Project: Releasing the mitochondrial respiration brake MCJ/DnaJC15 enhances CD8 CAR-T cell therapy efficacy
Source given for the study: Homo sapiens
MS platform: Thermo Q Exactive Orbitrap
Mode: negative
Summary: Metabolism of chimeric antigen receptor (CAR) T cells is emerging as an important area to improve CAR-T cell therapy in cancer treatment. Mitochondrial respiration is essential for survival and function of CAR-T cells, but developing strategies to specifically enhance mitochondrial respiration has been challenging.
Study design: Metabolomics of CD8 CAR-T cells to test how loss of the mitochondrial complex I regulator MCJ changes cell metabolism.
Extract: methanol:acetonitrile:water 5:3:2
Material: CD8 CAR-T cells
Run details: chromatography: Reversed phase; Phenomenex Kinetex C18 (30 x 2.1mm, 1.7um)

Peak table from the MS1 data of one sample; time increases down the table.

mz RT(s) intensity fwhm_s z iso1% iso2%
119.024 24 2.2e3 5 - - -
456.846 24 1.6e3 5 - - -
201.904 24 1.6e3 7 - - -
209.849 25 2.4e3 6 - - -
106.040 25 3.7e3 8 - - -
179.856 25 1.6e3 5 - - -
214.851 25 1.6e3 7 - - -
78.960 25 1.6e3 2 - - -
214.859 26 2.1e3 8 - - -
112.014 26 1.8e3 7 - - -
282.958 26 1.7e3 9 - - -
84.008 26 1.4e3 7 - - -
97.039 26 3.1e3 10 - - -
194.988 26 3.0e3 3 - - -
130.991 26 2.6e3 2 - - -
686.204 26 2.4e3 4 - - -
202.903 26 2.4e3 6 - - -
190.888 26 1.8e3 5 - - -
123.027 26 1.4e3 3 - - -
113.988 26 1.3e3 3 - - -
122.035 27 8.0e2 4 - - -
210.848 27 3.0e3 7 - - -
211.849 27 2.0e3 6 - - -
189.007 27 1.7e3 8 - - -
184.858 27 1.2e3 5 - - -
176.858 28 3.8e3 9 - - -
161.913 28 3.0e3 9 - - -
204.903 28 2.8e3 7 - - -
240.871 28 1.6e3 5 - - -
212.849 28 2.9e3 9 - - -
214.945 28 1.9e3 5 - - -
149.008 28 1.6e3 3 - - -
168.102 29 2.7e3 5 - - -
179.034 29 2.7e3 3 - - -
162.930 29 1.7e3 7 - - -
183.102 30 3.8e3 12 - - -
168.029 30 3.6e3 3 - - -
201.112 30 3.2e3 4 - - -
171.065 30 2.8e3 14 - - -
163.075 30 2.6e3 6 - - -
